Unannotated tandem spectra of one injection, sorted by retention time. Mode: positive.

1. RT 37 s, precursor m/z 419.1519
181.0715 6
182.0739 1
225.1578 1
237.0283 2
237.0753 2
242.0974 4
255.0363 2
273.0497 2
287.1122 3
403.1078 6
404.1088 1
419.1526 100

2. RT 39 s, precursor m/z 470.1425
138.0655 8
181.0708 100
182.0738 9
219.0180 4
237.0279 9
255.0384 14
273.0498 24
297.0504 4
399.0837 13
403.1043 3
405.1007 3
417.0934 41
418.0981 8
435.1049 3

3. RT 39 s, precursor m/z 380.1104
137.0806 3
138.0660 15
181.0712 100
182.0731 8
201.1224 3
203.0529 91
203.1372 3
204.0560 4
219.0174 9
221.0636 13
237.0297 18
255.0394 25
273.0487 36
374.0896 3

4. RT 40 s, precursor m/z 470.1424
138.0654 6
181.0715 100
182.0740 9
219.0173 5
237.0284 11
255.0401 14
273.0495 26
297.0513 5
399.0835 13
403.1020 3
405.1040 3
417.0941 36
418.0933 7
435.1061 3

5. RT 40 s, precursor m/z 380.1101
138.0651 19
163.0600 3
181.0715 100
182.0748 8
203.0538 91
204.0561 4
216.1228 7
219.0161 8
221.0636 11
237.0284 17
238.0367 3
255.0396 26
273.0495 46
274.0512 3

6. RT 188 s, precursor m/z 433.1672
120.0795 7
123.0442 9
139.0369 5
151.0387 7
163.0366 6
289.1248 8
371.1690 28
373.1491 10
415.1594 4
431.1498 5
433.1683 100

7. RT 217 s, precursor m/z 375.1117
123.0446 10
141.0201 6
150.0916 16
151.0062 56
169.0158 65
175.0757 6
177.0911 8
187.0273 100
188.0312 7
204.1011 7
205.0378 90
206.0415 6
222.1111 20
299.0817 17

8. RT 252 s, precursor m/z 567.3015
123.0388 7
564.2873 26
564.7903 27
565.3000 10
567.2998 100

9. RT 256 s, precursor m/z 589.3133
133.0855 7
151.0373 5
437.2398 5
558.0135 9
586.3044 32
586.8035 20
587.3121 9
589.3093 100

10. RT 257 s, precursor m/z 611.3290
608.3170 35
608.8200 23
609.3182 9
609.8201 5
611.3256 100

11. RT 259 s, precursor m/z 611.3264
133.0846 5
608.3157 22
608.8124 7
609.3198 8
609.8112 5
611.3252 100

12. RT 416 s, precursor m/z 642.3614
122.0576 10
140.0693 6
152.0684 19
188.0907 42
206.1032 8
220.0351 7
294.0740 7
339.2892 100
340.2946 27
341.2951 6
540.3108 14
558.3207 26
559.3242 10
606.3416 8

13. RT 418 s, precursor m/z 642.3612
122.0591 5
140.0696 13
152.0683 14
170.0822 6
188.0909 31
206.1007 15
220.0360 9
294.0714 9
339.2888 100
340.2924 23
540.3113 14
558.3193 39
559.3223 15
606.3359 7

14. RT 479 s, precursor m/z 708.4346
133.0860 6
177.1131 3
283.2625 27
284.2643 4
705.4250 8
705.8950 3
706.4087 3
708.4264 100

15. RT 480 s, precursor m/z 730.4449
89.0614 3
133.0839 4
283.2632 31
284.2642 8
377.2599 4
437.2334 3
727.4320 8
727.9351 8
728.4392 5
730.4376 100

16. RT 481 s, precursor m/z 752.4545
89.0585 5
133.0833 3
177.1092 3
239.2398 2
283.2619 47
284.2661 14
437.2351 3
686.4181 3
749.4390 9
749.9449 6
750.4470 6
752.4534 100

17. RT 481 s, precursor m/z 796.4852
89.0604 5
133.0851 6
177.1099 3
184.0715 3
283.2623 36
284.2679 5
337.2029 3
393.2290 3
663.3296 2
793.4747 5
793.9683 5
794.4783 3
796.4786 100

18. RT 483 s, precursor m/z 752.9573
89.0597 4
133.0850 5
281.2493 2
283.2618 48
284.2644 4
331.1691 2
427.3060 4
619.3068 2
686.4235 2
708.9236 3
749.4396 8
749.9395 6
750.4462 6
752.9522 100

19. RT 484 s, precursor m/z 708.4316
89.0599 2
133.0854 6
177.1122 2
184.0713 3
283.2624 31
284.2668 8
427.3010 4
642.3852 3
705.4213 5
705.9183 5
706.4153 3
708.4277 100

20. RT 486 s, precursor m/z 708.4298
89.0590 2
133.0823 4
184.0733 2
199.0965 2
263.2394 3
283.2620 40
284.2654 10
287.1447 2
437.2448 2
705.4171 6
705.4764 2
705.9199 7
706.4127 4
708.4270 100

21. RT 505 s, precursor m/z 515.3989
112.0277 28
149.0103 20
223.0484 23
231.1423 59
240.1496 13
295.1938 10
313.2034 26
313.2723 10
331.2128 38
350.2568 100
350.7590 53
351.2589 17
387.2389 53
405.2522 11

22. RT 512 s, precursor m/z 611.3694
283.2623 13
608.3519 3
611.3676 100

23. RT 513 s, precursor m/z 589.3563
283.2610 12
284.2629 2
587.5480 23
589.3560 100

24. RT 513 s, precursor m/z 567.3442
281.2918 2
282.2794 18
283.2618 17
284.2611 5
299.3009 4
309.3259 2
310.3085 13
311.3015 4
312.2960 2
327.3363 5
368.3495 4
369.3584 1
565.5684 1
567.3425 100

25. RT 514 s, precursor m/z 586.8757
283.2627 100
284.2649 41
311.2887 23
337.2059 24
558.0060 36

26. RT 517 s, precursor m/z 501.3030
283.2634 21
284.2672 8
501.3020 100

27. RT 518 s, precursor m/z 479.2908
283.2632 43
284.2643 11
476.7894 5
479.2899 100

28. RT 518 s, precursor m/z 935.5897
184.0711 1
283.2625 2
284.2661 1
311.2962 1
932.9200 1
935.5908 100

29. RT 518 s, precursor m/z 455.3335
283.2622 12
455.3326 100

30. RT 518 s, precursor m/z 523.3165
283.2626 100
284.2651 23
523.3113 17

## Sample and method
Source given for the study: food metagenome
Acquired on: maXis
Extract: ethanol-water
Method: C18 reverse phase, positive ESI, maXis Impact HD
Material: food
Dataset: GFOP - Food - Plate1-26;28
Accession: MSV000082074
